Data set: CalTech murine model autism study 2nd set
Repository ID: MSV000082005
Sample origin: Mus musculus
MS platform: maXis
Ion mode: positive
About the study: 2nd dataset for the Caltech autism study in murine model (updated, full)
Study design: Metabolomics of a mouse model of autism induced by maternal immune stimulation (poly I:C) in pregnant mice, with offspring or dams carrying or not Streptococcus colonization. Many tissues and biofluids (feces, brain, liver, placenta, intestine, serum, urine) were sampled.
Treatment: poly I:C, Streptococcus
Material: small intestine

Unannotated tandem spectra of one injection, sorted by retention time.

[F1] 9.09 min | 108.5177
strong (>30%): 87.005 98.014 96.011 97.020

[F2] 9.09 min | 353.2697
strong (>30%): 184.073 353.265 264.268 343.286 265.274
medium (5-30%): 239.232 343.241 85.103 331.311 322.895

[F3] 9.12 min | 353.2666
strong (>30%): 184.075 353.266 264.270 343.287
medium (5-30%): 343.788 125.000 351.265 123.118 232.154 332.227

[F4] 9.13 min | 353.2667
strong (>30%): 353.268 184.073 264.268
medium (5-30%): 343.790 343.286 185.076 331.211 265.271 291.724 245.222

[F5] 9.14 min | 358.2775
strong (>30%): 358.277 240.134
medium (5-30%): 338.352 254.292 316.699 241.132 251.137 310.169 327.260 163.150

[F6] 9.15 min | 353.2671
strong (>30%): 353.270 184.075
medium (5-30%): 264.270 343.287 203.019 311.185 329.165 331.220 311.149 189.006

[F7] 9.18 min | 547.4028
strong (>30%): 311.191 329.202 547.403
medium (5-30%): 330.202 312.191 293.175 219.174
weak (<5%): 270.277 140.065 469.053

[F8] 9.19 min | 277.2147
strong (>30%): 277.214
medium (5-30%): 166.084 150.998 210.129 177.169 273.138 95.075 151.064 97.097 171.116

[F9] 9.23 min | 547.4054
strong (>30%): 311.191 329.198 547.404
medium (5-30%): 330.207 312.193 329.155 293.178 313.202
weak (<5%): 167.141 119.086

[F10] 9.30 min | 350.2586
strong (>30%): 331.216 350.261
medium (5-30%): 313.207 239.239 331.284 149.016 223.051 167.025 109.102 95.086

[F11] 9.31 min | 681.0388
strong (>30%): 353.267
medium (5-30%): 350.260 354.271 515.398 350.760 515.901
weak (<5%): 331.217 351.257 351.232

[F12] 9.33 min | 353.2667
strong (>30%): 351.231 353.269 184.075
medium (5-30%): 343.281 264.270 313.296 185.074 343.216 331.318
weak (<5%): 124.998

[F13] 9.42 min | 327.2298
strong (>30%): 327.233
medium (5-30%): 325.267 235.150 180.006 261.899 169.106 209.087 325.225 272.139 153.156

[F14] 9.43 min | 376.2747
strong (>30%): 376.276 149.011 247.249 273.140 346.706 112.028
medium (5-30%): 334.182 159.117 121.035 359.316

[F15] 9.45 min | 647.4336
strong (>30%): 343.194 361.204
medium (5-30%): 344.202 647.429 362.203 363.156 351.292 343.134 551.654
weak (<5%): 299.780

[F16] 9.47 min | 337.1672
strong (>30%): 337.168 189.006
medium (5-30%): 174.989 225.044 185.012 335.153 217.041 226.051 183.033 199.027

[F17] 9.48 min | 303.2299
strong (>30%): 303.230
medium (5-30%): 114.137 177.163 207.131 137.012 301.289 258.187 193.129 299.241 279.235

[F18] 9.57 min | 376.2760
strong (>30%): 376.277 339.222
medium (5-30%): 265.254 357.232 167.025 357.304 149.012 339.287 358.307 223.045

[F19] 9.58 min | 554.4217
strong (>30%): 376.275 376.777
medium (5-30%): 339.221 554.428 244.149 377.273 340.225 357.234 223.051 396.800

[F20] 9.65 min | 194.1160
strong (>30%): 194.118 135.043
medium (5-30%): 151.940 95.083 164.975 144.064
weak (<5%): 176.116

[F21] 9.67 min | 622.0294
strong (>30%): 622.030
medium (5-30%): 558.014 477.991 267.941 619.377 243.943 475.991 264.257 393.971 204.976

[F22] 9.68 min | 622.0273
strong (>30%): 622.029
medium (5-30%): 619.363 539.995
weak (<5%): 578.096 383.375 475.995 415.965 331.953 337.169 620.377

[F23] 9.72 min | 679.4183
strong (>30%): 679.417 184.074
medium (5-30%): 185.077 677.414
weak (<5%): 313.276 324.185 551.474 371.733 598.421 644.280

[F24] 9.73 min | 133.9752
strong (>30%): 133.976 115.965
medium (5-30%): 122.969 86.095

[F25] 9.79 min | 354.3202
strong (>30%): 184.074 264.271
medium (5-30%): 331.304 354.320 265.274 343.288 265.255 95.088 313.289 241.258

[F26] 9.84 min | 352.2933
strong (>30%): 184.075 264.261
medium (5-30%): 331.304 343.285 95.083 235.139 343.788 107.058 265.273 254.158

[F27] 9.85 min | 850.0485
strong (>30%): 808.002
medium (5-30%): 850.041 675.983 346.279 564.976 365.209 184.072 184.048 493.167 788.955

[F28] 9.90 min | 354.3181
strong (>30%): 264.267 184.075
medium (5-30%): 331.303 354.313 185.079 343.292 127.146 344.284 331.216 117.081

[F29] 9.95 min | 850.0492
strong (>30%): 808.006 331.218 850.054
medium (5-30%): 319.935 385.273 809.004 184.071 675.984 569.436 807.908

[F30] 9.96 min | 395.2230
strong (>30%): 367.201 372.204 174.991 349.187 177.006 331.180 395.226 369.198
medium (5-30%): 189.005 195.072
